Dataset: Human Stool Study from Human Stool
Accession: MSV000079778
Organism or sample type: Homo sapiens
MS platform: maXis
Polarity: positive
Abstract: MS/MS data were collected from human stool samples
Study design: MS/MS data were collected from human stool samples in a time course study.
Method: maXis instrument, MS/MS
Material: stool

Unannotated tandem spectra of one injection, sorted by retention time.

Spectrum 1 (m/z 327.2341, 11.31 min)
strong (>30%): 327.234
medium (5-30%): 325.217 285.177 148.085 184.990 303.186 149.136 106.077 250.116 267.175 226.185 193.104 186.016 176.984 227.070 93.076 171.123 149.023 235.901 165.156 182.025 191.181 198.909 98.973 218.129 323.160 120.093 161.129

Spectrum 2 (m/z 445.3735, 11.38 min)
strong (>30%): 165.093
medium (5-30%): 136.079 203.113 182.082 179.110 443.335 109.103 293.292 165.058 140.986 319.158 259.170 147.086 189.132 163.073 162.075 273.149 427.365 201.130 235.134 177.093 166.097 208.021 144.102 128.056 113.109 445.377 108.091

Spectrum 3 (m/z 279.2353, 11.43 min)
strong (>30%): 149.027
medium (5-30%): 95.089 109.101 170.920 263.236 123.112 167.060 150.028 173.141 187.155 202.092 215.093 121.077 203.111 97.066 133.052 141.170 168.048 109.128 123.091 195.904 237.182 125.066 237.896 160.127 110.106 147.006 192.912

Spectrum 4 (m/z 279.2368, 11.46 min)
strong (>30%): 149.026 95.089
medium (5-30%): 145.107 109.106 150.032 166.118 243.133 141.130 208.113 198.889 144.095 94.077 133.107 250.270 104.015 164.057 126.963 137.139 168.871 114.094 120.034 121.028 128.063 159.120 180.091 220.133 161.140 179.180

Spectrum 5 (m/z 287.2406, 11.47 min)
strong (>30%): 287.241 285.227 161.134
medium (5-30%): 143.091 135.123 148.121 190.131 107.087 133.103 109.065 269.227 227.182 95.089 137.102 203.188 173.137 121.105 215.181 119.088 147.119 213.167 109.102 231.179 199.150 105.071 130.077 160.087 185.137

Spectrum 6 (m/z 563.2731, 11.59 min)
strong (>30%): 563.273
medium (5-30%): 504.252 561.423 401.281 361.255
weak (<5%): 305.221 505.269 173.084 196.218 291.230 554.623 237.074 137.149 401.010 391.364 431.232 276.092 422.323 265.822 518.425 95.089 261.111 311.241 474.236 551.930 201.172 210.036 445.249

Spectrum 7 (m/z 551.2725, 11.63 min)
strong (>30%): 551.273
medium (5-30%): 523.278 524.281 495.282
weak (<5%): 549.254 477.234 463.218 525.288 423.259 451.259 435.225 449.240 533.266 496.286 478.238 522.269 494.243 450.240 424.258 464.219 422.248 479.253 508.248 421.210 394.225 534.272 521.257 421.241

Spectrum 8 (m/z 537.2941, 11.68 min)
strong (>30%): 537.294 509.299
medium (5-30%): 510.302 437.275 522.268
weak (<5%): 422.255 449.243 511.302 438.279 523.274 508.255 436.264 463.255 435.263 465.307 407.233 493.231 408.236 495.277 494.272 509.396 521.260 464.264 450.248 423.257

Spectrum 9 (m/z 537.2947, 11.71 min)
strong (>30%): 537.295 509.299
medium (5-30%): 510.302 437.276 522.268
weak (<5%): 508.253 422.251 438.278 449.239 521.261 436.267 511.305 523.274 435.258 463.255 494.274 465.306 421.242 407.228 464.259

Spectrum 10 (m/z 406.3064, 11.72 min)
strong (>30%): 406.308 113.004 339.238 169.033 281.184 158.006 160.119 121.936 224.940 143.001 155.899 229.045 237.127 150.092 217.094 225.041 147.121 299.189 163.988 191.186 372.348 176.997 218.173 282.140 349.077 153.093 174.006 242.127

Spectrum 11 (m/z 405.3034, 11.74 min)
strong (>30%): 405.304
medium (5-30%): 135.119 403.276 213.163 107.086 156.031 203.108 253.149 229.030 113.004 222.119 345.210 137.100 361.924 169.034 241.119 151.002 207.084 233.140 218.126 138.121 333.192 241.055 252.133 93.072 149.003 220.145 98.975

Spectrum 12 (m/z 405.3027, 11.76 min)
strong (>30%): 405.303
medium (5-30%): 321.211 155.009 207.172 113.002 143.095 242.114 298.809 166.072 326.240 198.023 235.092 282.149 109.033 270.110 133.973 270.816 282.049 364.169 352.147 151.079 184.066 215.174 192.006 248.139 196.079 301.288 185.132

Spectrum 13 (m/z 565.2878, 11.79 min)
strong (>30%): 565.287 563.269
medium (5-30%): 184.076 504.252 533.272 156.899 104.109 301.151 563.359 535.254 143.087 534.256 524.270 537.288 411.321 505.255 290.176 124.085 325.235 239.126 128.105 153.053 204.214 419.244 236.105 261.254 213.129 547.400

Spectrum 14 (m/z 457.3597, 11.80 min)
strong (>30%): 457.357 411.365
medium (5-30%): 159.117 187.145 203.181 189.167 149.131 163.152 93.071 201.167 393.353 135.121 313.205 343.200 231.206 455.344 162.028 175.145 204.187 130.052 156.961 232.212 308.968 189.100 154.135 193.189 303.130 384.181

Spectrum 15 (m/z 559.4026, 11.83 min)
strong (>30%): 559.404
medium (5-30%): 337.240 557.394 543.402 119.088 299.132 100.054 319.198 392.045 118.039 134.111 203.159 250.154 314.214 557.343 120.896 238.107 338.247 105.070 280.046 166.054 248.230 267.061 395.306 432.142 556.534 143.092 183.118

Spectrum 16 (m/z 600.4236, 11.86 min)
strong (>30%): 337.210 319.199 203.149
medium (5-30%): 338.216 185.136 145.104 154.132 197.135 221.158 327.239 184.133 237.163 285.195 317.186 157.109 352.245 499.225 155.991 287.189 153.097 127.072 325.207 295.198 301.146 325.981 329.158 520.355 140.070

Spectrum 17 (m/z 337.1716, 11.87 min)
strong (>30%): 174.994 189.009 185.014 170.997 140.989 153.023 157.015 167.038 165.022 143.001 199.005 155.003 167.005 164.996 139.004 145.021 169.018 225.043 156.995 239.058 199.030 197.013 203.028 179.008 159.014 191.005 184.987 227.035

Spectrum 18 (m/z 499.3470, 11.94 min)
strong (>30%): 499.344
medium (5-30%): 155.013 497.370 287.200 136.082 454.430 121.104 423.848 362.135 111.083 227.067 257.228 290.931 341.380 293.119 289.184 333.287 165.164 215.154 334.095 99.026 192.061 441.339 173.021 189.002 323.052 104.072 114.096

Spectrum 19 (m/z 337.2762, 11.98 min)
strong (>30%): 185.011 174.993 131.003 189.009 184.988 170.997 172.992 154.998 199.025 337.278 179.038 164.997 201.017 139.010 140.993 98.977 171.033 191.004 150.981 155.989
medium (5-30%): 138.985 157.018 183.034 167.002 128.983 151.009 168.981 187.009

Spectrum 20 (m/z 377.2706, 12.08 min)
strong (>30%): 377.271 189.008 157.020 335.172
medium (5-30%): 153.023 184.988 334.168 113.062 233.091 211.025 283.098 185.013 155.018 213.008 191.006 239.056 269.088 143.973 266.081 225.046 151.009 229.060 293.108 165.004 143.000 166.997 247.246 170.996

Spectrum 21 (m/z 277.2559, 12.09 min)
strong (>30%): 149.025
medium (5-30%): 150.028 121.029 255.132 95.090 137.132 152.950 166.138 131.083 231.872 97.033 211.137 229.147 95.050 105.074 169.010 277.253 163.124 110.077 229.195 179.968 184.979 218.126 233.932 200.980 245.235 257.230 107.089

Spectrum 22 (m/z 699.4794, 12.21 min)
strong (>30%): 338.292 439.342 449.323
medium (5-30%): 339.295 450.326 467.337 215.144 233.150 187.146 403.285 339.176 382.305 404.286 468.342 266.284 338.350 562.409 381.303 107.090 659.306 337.268 367.283 441.345 174.057 340.289 563.412 564.416 322.312

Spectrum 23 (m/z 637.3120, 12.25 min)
strong (>30%): 581.250 525.187 393.090 637.315
medium (5-30%): 582.254 337.027 526.190 394.096 469.120 147.120 335.258 583.256 327.236 227.053
weak (<5%): 338.029 470.125 527.190 239.048 321.251 141.971 355.035 283.102 337.190 582.334 336.255 295.113 284.118

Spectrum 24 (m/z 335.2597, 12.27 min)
strong (>30%): 335.260
medium (5-30%): 267.099 131.002 203.023 171.001 213.044 155.004 149.023 199.026 189.016 215.138 323.767 219.178 248.186 147.138 166.002 182.094 185.005 213.117 257.867 256.818 157.988 159.014 256.076 157.110 284.890 143.006 164.992

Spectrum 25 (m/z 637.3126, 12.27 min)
strong (>30%): 581.249 525.187 393.090 337.027 582.252
medium (5-30%): 637.312 469.122 526.191 335.257 394.091 147.119 583.253 338.031 295.112
weak (<5%): 239.046 527.187 189.165 470.132

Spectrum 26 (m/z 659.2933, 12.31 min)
strong (>30%): 659.293
medium (5-30%): 301.143 355.266 309.260 145.101 335.253 527.185 213.168 325.213 356.267 310.270 345.208 639.329 241.165 322.159 391.166 558.508 335.316 395.752 107.090 337.258 223.106 377.270 213.149 377.353 137.130 187.145 398.136

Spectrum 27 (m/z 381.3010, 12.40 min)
strong (>30%): 381.299
medium (5-30%): 109.103 147.117 169.030 215.071 379.281 233.099 297.205 113.088 313.204 198.227 314.911 197.171 262.248 122.098 211.073 259.122 275.098 102.959 117.071 182.959 111.120 95.090 199.032 239.215 297.041 125.099 293.080

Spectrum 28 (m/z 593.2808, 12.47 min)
strong (>30%): 593.280 533.253
medium (5-30%): 591.269 535.275 487.250 202.087 534.267 334.239 535.363 315.175 135.119 137.099 591.396 591.463 331.217 138.055 95.086 204.085 279.227 459.229 277.220
weak (<5%): 394.357 516.273 590.252 291.227 462.231 488.266 295.091

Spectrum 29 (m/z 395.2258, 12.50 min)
strong (>30%): 189.008 174.993 170.997 173.012 158.997 116.976 184.987 167.038 331.180 177.006 176.987 132.104 199.003 313.170 187.008 157.016 181.053 185.013 187.026 195.070
medium (5-30%): 160.991 156.982 349.193 115.966 145.018 199.028 367.205 139.005

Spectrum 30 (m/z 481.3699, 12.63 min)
strong (>30%): 481.370
medium (5-30%): 306.961 336.007 479.368 317.005 284.977 266.937 244.998 226.932 308.964 354.026 261.001 403.090 242.930 263.947 336.996 343.034 274.018 327.990 240.965 346.008 102.128 199.027 190.013 269.936 282.965 373.037 317.994

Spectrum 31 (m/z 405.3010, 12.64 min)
strong (>30%): 405.298 360.329
medium (5-30%): 361.329 137.061 321.214 250.186 314.206 212.760 211.159 387.369 191.014 189.036 384.336 147.120 257.155 145.105 362.149 78.959 139.033 178.121 189.086 220.123 141.096 239.116 357.220 360.807 113.003 144.976

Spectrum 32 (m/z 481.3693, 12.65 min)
strong (>30%): 481.372
medium (5-30%): 421.099 298.990 479.319 302.994 262.970 137.999 383.034 254.925 306.990 283.957 405.076 224.908 317.025 284.976 325.009 290.955 316.974 203.039 260.952 322.976 167.015 314.994 379.054 349.032 295.026 314.004 333.003

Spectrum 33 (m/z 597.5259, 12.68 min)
strong (>30%): 115.089 597.525 351.301 595.554 337.288 369.316 338.286
medium (5-30%): 221.155 355.294 247.168 352.291 387.322 141.065 356.300 595.435 282.277 133.105 595.297 333.301 121.104 139.115 578.553 370.309 116.073 373.305 147.083 180.189 219.176

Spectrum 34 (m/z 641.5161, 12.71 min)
strong (>30%): 641.515 639.461
medium (5-30%): 357.285 175.150 359.170 135.115 639.542 179.989 244.062 149.138 270.086 348.165 254.174 333.251 285.253 638.444 356.782 457.036 638.185 52.938 626.444 254.050 303.235 203.104 242.107 319.129 119.085 133.102

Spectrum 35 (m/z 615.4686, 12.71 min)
strong (>30%): 615.464 613.446
medium (5-30%): 336.181 335.224 319.223 354.188 317.209 517.402 337.236 337.273 596.453 300.133 299.143 263.240 336.217 321.245 331.184 612.488 515.453 263.282 190.102 180.104 312.112 449.286
weak (<5%): 128.102 598.456 181.103 255.071

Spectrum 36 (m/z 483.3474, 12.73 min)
strong (>30%): 481.368 483.346 319.263 187.076
medium (5-30%): 405.078 298.009 291.116 325.010 347.024 320.266 140.996 209.942 267.928 306.963 276.950 335.002 411.182 277.993 186.908 307.000 196.950 237.954 343.018 409.017 463.358 303.977 129.983 145.107

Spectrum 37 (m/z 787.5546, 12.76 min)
strong (>30%): 787.556
medium (5-30%): 395.262 184.076 406.344 785.532 524.498 771.574
weak (<5%): 464.295 405.304 713.923 396.260 468.299 109.107 425.095 351.248 502.256 108.046 195.062 386.177 528.143 377.256 407.341 785.605 489.144 742.399 99.083 415.360 503.286

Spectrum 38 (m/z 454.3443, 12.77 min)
strong (>30%): 454.345
medium (5-30%): 305.289 341.305 151.075 172.052 165.091 109.040 213.086 131.114 187.152 186.962 452.276 181.116 131.003 436.327 151.123 287.155 195.069 197.003 120.079 187.037 306.295 128.107 172.085 191.006 193.047 163.990 171.117

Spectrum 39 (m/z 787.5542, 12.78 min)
strong (>30%): 787.553
medium (5-30%): 184.074 395.258 406.329 245.157
weak (<5%): 504.320 396.266 305.052 525.500 360.392 247.071 177.216 263.173 596.361 166.093 340.277 785.577 299.117 386.161 117.055 117.090 147.121 337.251 146.167 260.105 399.242 95.088 255.214

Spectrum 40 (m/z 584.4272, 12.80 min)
strong (>30%): 109.104 171.119 197.133 157.102 119.088 175.149 173.135 209.133 107.089 159.119 185.136
medium (5-30%): 133.102 147.118 221.154 125.100 121.104 584.426 210.143 145.104 223.155 169.104 149.101 198.140 159.081 183.118 211.152 127.112 161.098

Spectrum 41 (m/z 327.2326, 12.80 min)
strong (>30%): 327.230
medium (5-30%): 135.117 263.906 285.297 98.965 107.088 230.868 219.245 124.089 158.020 182.059 243.873 223.867 245.061 277.881 217.881 115.963 220.870 171.122 233.902 280.345 137.134 149.114 164.151 170.058 84.085 186.875 215.891

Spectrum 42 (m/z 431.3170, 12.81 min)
strong (>30%): 151.077 414.351
medium (5-30%): 191.110 431.316 177.094 150.068 123.078 205.121 164.084 395.200 415.356 189.091 175.079 152.079 166.098 165.097 211.139 280.062 217.132 135.082 223.130 131.087 281.724 103.054 252.112 129.972 175.113 209.137

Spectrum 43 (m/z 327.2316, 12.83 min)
strong (>30%): 327.232
medium (5-30%): 217.884 325.212 115.963 94.077 230.868 235.894 189.003 177.128 220.872 221.083 164.161 143.003 283.074 203.030 275.216 165.117 170.880 238.881 251.912 263.886 233.901 234.860 242.104 160.023 236.901 61.964 202.034

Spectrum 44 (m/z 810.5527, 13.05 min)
strong (>30%): 184.073 480.275 238.256 286.075
medium (5-30%): 266.287 552.533 508.314 494.308 284.300 179.043 465.242 481.268 265.059 252.274 325.219 514.871 240.890 436.137 200.090 533.773 284.202 397.394 455.094 477.824 481.302 596.827 375.197 445.322

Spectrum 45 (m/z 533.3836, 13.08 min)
strong (>30%): 407.313
medium (5-30%): 531.569 533.385 123.082 408.320 531.233 284.818 447.240 173.132 524.517 453.280 140.992 275.097 153.101 370.032 428.359 459.250 87.947 131.003 189.143 258.919 311.028 362.194 436.269 261.264 413.097 204.059 147.111

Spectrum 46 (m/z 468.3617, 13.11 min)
strong (>30%): 468.358
medium (5-30%): 305.274 356.358 113.002 205.055 396.238 217.163 140.066 275.203 149.131 201.058 100.974 181.055 431.128 163.159 262.023 113.018 149.017 160.124 383.245 187.008 232.162 205.164 207.075 299.126 307.111 203.022 285.191

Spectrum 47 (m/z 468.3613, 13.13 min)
strong (>30%): 468.359 169.031
medium (5-30%): 447.222 466.531 186.067 311.207 408.434 258.096 261.116 345.190 173.014 319.218 352.317 431.822 196.022 202.043 305.280 355.709 162.905 186.107 207.141 146.976 185.129 265.069 122.072 193.004 194.941 271.044

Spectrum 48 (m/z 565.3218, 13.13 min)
strong (>30%): 565.322
medium (5-30%): 537.329 550.297 538.325 437.281 435.253 549.292 104.113 165.098 221.156 300.289 311.301 491.279 119.114 311.227 509.299 563.425 177.131 149.129 551.315 239.155 405.098 163.116 464.240 538.938 94.073 186.932 216.996

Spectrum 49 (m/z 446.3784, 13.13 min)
strong (>30%): 165.093 205.126 428.366
medium (5-30%): 177.090 149.100 203.107 201.124 137.094 138.097 163.110 428.437 109.105 166.096 175.110 191.108 189.094 95.082 217.129 176.084 247.206 429.358 147.115 345.288 163.083 201.165 232.142 212.966 216.123

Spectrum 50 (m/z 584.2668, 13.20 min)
strong (>30%): 299.142
medium (5-30%): 286.133 300.144 297.125 584.264
weak (<5%): 227.120 271.107 287.136 301.151

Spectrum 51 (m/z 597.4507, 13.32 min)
strong (>30%): 597.450
medium (5-30%): 595.438 318.216 595.513 312.326 311.297 300.217 316.204 233.118 391.357 497.369 167.152 248.144 538.304 241.040 247.132 166.099 189.130 560.467 145.101 193.105 296.170 165.132 336.313 594.846 137.096 577.491 187.146
